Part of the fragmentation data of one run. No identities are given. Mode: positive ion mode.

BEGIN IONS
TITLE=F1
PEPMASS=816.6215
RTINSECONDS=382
184.073 14
758.567 100
816.621 14
END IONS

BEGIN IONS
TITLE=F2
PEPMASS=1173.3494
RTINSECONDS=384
184.073 13
745.480 5
758.571 50
759.566 21
760.571 3
780.551 46
781.552 30
782.568 100
783.570 23
804.552 37
805.555 34
806.565 30
807.558 3
808.579 8
828.566 3
829.563 4
830.563 14
1173.346 64
END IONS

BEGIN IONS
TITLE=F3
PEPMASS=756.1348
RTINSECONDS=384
125.000 3
184.072 100
END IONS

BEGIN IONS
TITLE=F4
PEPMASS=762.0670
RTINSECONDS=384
125.001 5
184.074 100
185.076 31
186.079 29
187.084 6
759.597 7
762.070 2
END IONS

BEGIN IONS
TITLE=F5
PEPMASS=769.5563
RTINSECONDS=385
184.074 18
575.504 4
579.535 13
580.537 100
597.483 12
721.477 14
752.541 10
758.568 85
759.558 5
761.568 2
769.563 18
END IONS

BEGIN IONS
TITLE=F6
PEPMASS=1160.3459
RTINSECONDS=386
184.073 5
575.510 2
597.485 5
598.487 4
621.483 4
721.485 13
722.487 4
745.481 3
758.572 38
759.591 2
780.551 100
781.552 52
782.562 25
804.548 27
804.609 4
1160.339 77
END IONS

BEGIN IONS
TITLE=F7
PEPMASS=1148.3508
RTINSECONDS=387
184.073 7
597.480 4
721.476 10
758.569 80
759.579 6
760.560 2
780.550 100
781.549 5
END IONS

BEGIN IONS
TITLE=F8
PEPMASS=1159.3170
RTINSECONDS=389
597.482 6
717.589 2
721.475 13
758.571 7
759.581 4
780.549 100
781.552 10
782.564 3
1159.333 71
END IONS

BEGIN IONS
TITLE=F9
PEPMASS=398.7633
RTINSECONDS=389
86.099 3
125.001 2
256.966 2
295.198 5
319.194 100
337.203 11
338.966 4
398.762 25
END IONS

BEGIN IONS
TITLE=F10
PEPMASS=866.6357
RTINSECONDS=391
184.074 11
781.555 2
808.585 100
866.637 18
END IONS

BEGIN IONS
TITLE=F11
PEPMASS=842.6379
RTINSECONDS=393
184.074 11
784.584 100
842.637 19
END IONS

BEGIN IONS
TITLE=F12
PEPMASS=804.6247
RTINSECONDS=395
146.981 2
184.074 20
478.333 2
599.500 6
621.483 52
745.475 54
746.566 100
782.576 4
783.571 5
784.578 10
785.588 5
END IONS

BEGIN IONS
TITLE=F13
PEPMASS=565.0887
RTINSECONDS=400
116.968 3
195.036 24
268.949 3
310.997 4
329.006 12
353.043 3
371.054 100
565.082 9
END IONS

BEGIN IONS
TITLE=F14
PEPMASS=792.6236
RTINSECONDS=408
184.073 55
651.532 6
734.565 100
END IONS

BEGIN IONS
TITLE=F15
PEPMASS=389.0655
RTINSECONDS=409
116.968 27
134.978 4
152.988 2
195.036 100
371.053 22
389.064 7
END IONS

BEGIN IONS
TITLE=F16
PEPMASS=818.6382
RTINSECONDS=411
184.073 14
760.581 100
818.631 16
END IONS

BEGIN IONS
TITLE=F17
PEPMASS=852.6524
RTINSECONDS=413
184.073 13
794.605 100
852.654 13
END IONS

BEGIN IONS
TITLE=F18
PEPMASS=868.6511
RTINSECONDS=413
184.074 8
783.569 11
810.596 100
868.651 14
END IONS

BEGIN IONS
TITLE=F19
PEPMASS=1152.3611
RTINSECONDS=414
184.075 10
599.489 10
600.504 9
723.497 15
724.518 8
760.589 94
761.548 13
761.590 62
762.582 7
762.607 4
782.573 100
783.576 68
783.615 4
784.562 8
784.581 22
790.560 5
856.598 8
1152.366 65
END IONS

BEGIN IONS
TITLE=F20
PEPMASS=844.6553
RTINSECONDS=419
184.074 12
786.598 100
844.652 15
END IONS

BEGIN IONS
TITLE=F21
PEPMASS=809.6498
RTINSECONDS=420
146.982 7
184.074 100
604.536 13
625.515 13
626.520 55
649.515 6
749.509 13
750.511 77
773.506 5
786.599 34
806.999 4
END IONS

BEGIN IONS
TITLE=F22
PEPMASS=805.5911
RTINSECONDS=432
59.063 9
184.072 4
195.036 33
196.039 6
253.090 100
254.092 25
502.331 4
506.361 3
611.589 12
622.479 3
746.481 3
746.529 3
747.608 18
786.595 3
END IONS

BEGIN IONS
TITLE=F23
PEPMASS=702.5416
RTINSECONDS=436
184.078 2
279.267 2
281.049 1
282.275 1
313.273 7
339.289 39
355.075 2
364.259 17
371.109 1
390.282 6
429.091 3
436.275 1
462.306 1
561.522 12
684.571 2
700.315 1
702.543 100
END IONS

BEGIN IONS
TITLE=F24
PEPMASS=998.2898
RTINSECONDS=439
221.086 1
223.064 1
267.001 2
281.050 7
297.086 2
341.017 7
355.070 22
371.100 22
415.033 2
429.086 19
445.120 13
503.108 8
519.139 3
741.209 1
834.602 1
963.245 12
995.075 1
998.290 100
END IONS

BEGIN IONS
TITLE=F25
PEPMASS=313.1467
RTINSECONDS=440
59.062 6
65.039 3
91.056 57
149.024 100
205.084 17
239.131 5
296.192 6
313.143 28
END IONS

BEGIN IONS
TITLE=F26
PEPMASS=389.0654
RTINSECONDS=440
116.968 31
134.979 5
152.988 2
195.036 100
371.054 21
389.065 7
END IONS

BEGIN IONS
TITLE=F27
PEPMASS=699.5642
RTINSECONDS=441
59.062 20
195.027 1
440.347 1
505.411 1
551.498 2
579.537 9
601.517 5
641.478 4
682.585 1
697.346 2
699.571 100
END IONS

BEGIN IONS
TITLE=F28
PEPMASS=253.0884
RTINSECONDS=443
59.063 47
88.938 3
114.953 3
116.969 70
134.978 6
152.989 3
195.037 100
253.091 12
END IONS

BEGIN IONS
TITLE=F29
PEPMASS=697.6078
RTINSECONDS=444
59.062 19
582.555 5
695.437 7
697.602 100
END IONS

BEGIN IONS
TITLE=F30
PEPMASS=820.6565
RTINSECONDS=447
184.073 17
762.598 100
807.630 5
END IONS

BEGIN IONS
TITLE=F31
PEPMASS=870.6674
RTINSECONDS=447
184.072 11
785.598 2
810.611 3
811.667 2
812.613 100
870.659 11
END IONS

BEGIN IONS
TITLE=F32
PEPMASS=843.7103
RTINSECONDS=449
184.073 18
785.653 100
843.701 16
END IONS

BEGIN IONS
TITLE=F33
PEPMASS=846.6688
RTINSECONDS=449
184.073 13
788.614 100
END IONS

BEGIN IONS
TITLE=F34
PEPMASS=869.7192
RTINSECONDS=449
184.073 16
784.578 10
810.602 2
811.603 24
811.667 100
869.721 9
END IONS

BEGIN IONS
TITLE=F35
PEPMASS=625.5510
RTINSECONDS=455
59.062 34
60.062 2
195.034 15
222.086 3
232.984 1
237.083 25
238.085 1
285.169 3
296.108 2
371.062 2
389.066 2
431.112 9
431.365 1
432.108 4
567.357 11
608.401 2
608.543 5
625.544 100
END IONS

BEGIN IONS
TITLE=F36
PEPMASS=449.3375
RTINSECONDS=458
59.063 100
59.083 3
116.967 6
162.950 5
195.036 17
196.029 2
196.039 4
197.036 6
255.009 5
255.092 7
364.909 3
368.345 4
373.056 4
388.955 3
405.028 3
410.308 5
419.313 26
449.337 99
END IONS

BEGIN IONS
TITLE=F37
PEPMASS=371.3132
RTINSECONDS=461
59.063 31
116.968 49
129.054 6
134.977 5
148.891 2
177.133 3
184.858 4
195.036 100
232.983 10
268.261 6
268.947 9
293.013 2
295.007 8
310.997 17
329.004 28
353.047 16
354.365 2
355.066 3
END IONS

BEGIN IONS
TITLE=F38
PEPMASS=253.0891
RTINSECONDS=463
59.063 41
88.937 2
114.952 2
116.968 67
134.979 5
152.988 3
195.036 100
253.090 13
END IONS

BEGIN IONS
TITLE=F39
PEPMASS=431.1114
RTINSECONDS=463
116.967 16
134.979 4
152.989 3
195.036 68
237.083 100
431.107 12
END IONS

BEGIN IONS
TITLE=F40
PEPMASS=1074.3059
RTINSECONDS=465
281.060 3
341.014 5
343.015 2
355.070 13
356.067 7
357.067 5
371.091 6
371.111 3
372.103 3
373.093 6
429.087 4
430.084 3
431.088 4
445.121 9
446.117 3
505.083 2
1039.266 13
1074.309 100
END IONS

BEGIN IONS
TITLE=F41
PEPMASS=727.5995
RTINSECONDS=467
59.063 19
253.094 7
642.509 76
686.417 5
686.439 28
710.475 3
710.556 6
727.592 100
END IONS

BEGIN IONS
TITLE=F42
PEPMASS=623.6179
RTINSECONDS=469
59.064 16
116.965 2
195.037 8
329.016 1
371.055 20
387.254 2
429.106 5
485.370 1
543.417 1
565.559 3
565.591 1
605.040 1
623.621 100
END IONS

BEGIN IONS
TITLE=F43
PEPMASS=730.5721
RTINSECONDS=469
83.089 1
184.070 3
184.082 1
294.309 1
307.304 1
339.288 39
392.289 15
397.299 1
462.293 5
536.492 1
537.478 1
589.556 16
632.642 1
730.574 100
END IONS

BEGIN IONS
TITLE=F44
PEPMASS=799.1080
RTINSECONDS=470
184.074 23
217.018 56
393.033 3
411.047 100
587.050 18
605.075 27
626.584 2
750.564 4
751.585 4
781.082 9
787.668 10
788.678 8
799.100 20
END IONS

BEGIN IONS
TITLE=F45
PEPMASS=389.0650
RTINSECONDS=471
116.968 28
134.979 4
195.036 100
371.054 21
389.065 6
END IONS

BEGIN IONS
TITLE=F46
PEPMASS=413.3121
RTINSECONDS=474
59.064 5
146.870 4
148.889 8
162.948 18
184.074 3
217.015 3
232.983 60
233.985 4
236.233 6
250.997 8
264.266 7
293.004 59
301.150 8
311.010 10
353.012 4
353.029 12
404.310 20
413.312 100
END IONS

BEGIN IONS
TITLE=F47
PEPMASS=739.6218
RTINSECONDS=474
59.063 9
253.092 2
466.365 2
679.486 1
739.618 100
END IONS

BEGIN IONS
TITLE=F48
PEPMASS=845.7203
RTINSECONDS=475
184.074 21
750.590 3
787.587 5
787.667 100
845.711 15
END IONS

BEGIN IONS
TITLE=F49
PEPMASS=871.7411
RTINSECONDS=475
184.073 16
811.635 2
813.684 100
871.744 13
END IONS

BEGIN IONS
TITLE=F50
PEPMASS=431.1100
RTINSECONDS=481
116.969 16
134.978 3
195.035 65
237.083 100
431.111 8
END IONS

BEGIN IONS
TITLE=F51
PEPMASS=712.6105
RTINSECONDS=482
341.290 2
341.307 3
411.323 3
411.353 2
425.327 3
439.340 41
453.371 7
467.371 28
495.399 2
523.447 2
523.473 29
537.487 6
551.505 2
630.507 2
677.558 2
677.606 11
695.617 4
712.605 100
END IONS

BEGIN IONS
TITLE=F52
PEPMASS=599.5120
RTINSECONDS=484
59.064 25
100.111 1
133.086 1
195.037 7
231.110 4
314.279 5
564.494 5
564.513 10
581.556 3
590.892 8
599.512 100
END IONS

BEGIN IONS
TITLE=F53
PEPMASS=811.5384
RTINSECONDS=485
184.073 38
185.068 2
185.080 2
217.018 37
263.254 4
613.612 4
617.511 100
628.602 7
631.616 9
649.619 3
752.587 13
752.615 7
793.668 25
END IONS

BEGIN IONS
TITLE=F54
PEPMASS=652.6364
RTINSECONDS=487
59.062 13
297.274 2
339.294 7
353.253 2
353.282 1
355.283 4
379.278 1
407.318 2
547.472 3
547.490 1
553.563 1
576.571 3
594.578 1
617.532 2
634.533 1
634.619 5
635.373 5
652.630 100
END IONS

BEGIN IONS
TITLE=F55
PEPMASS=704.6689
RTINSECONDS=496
59.062 9
133.087 1
184.072 13
262.246 2
419.256 2
510.291 2
520.810 1
600.913 1
619.518 4
626.734 1
628.586 2
628.603 1
644.534 2
644.867 1
646.572 2
646.611 2
669.576 2
704.664 100
END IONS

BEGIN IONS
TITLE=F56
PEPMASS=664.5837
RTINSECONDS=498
264.269 5
337.273 8
339.288 37
365.306 18
367.320 13
377.254 3
495.263 3
496.262 5
552.330 7
608.392 9
628.598 5
629.545 100
646.613 20
647.548 39
664.578 84
END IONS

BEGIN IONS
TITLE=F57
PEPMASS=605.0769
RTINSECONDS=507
217.018 100
217.102 2
411.045 96
587.060 3
605.073 11
END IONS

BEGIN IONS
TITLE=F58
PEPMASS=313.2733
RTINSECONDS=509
57.073 4
69.067 2
71.084 2
81.071 1
83.087 3
85.105 2
91.055 28
95.085 3
97.105 2
109.100 2
149.025 34
205.088 4
217.014 2
222.119 4
239.073 4
257.245 3
295.212 2
313.277 100
END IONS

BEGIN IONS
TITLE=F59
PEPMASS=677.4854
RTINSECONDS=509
80.949 12
579.547 11
619.526 45
619.550 30
677.484 100
END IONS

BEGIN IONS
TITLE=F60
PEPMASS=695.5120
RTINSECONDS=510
59.065 1
295.196 9
313.202 2
323.227 19
341.231 3
351.224 2
369.230 2
379.262 1
397.259 1
579.469 2
579.530 1
580.544 34
580.895 1
593.505 1
635.490 41
653.511 2
695.513 100
END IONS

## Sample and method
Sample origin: Homo sapiens
Study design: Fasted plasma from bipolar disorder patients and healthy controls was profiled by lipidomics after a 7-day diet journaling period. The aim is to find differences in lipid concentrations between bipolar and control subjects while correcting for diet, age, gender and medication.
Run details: clinical group: bipolar disorder (type I); material: fasted plasma; method: positive mode QTOF
Project: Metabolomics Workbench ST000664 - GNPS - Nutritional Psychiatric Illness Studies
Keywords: Metabolomics Workbench, ST000664, MS analysis
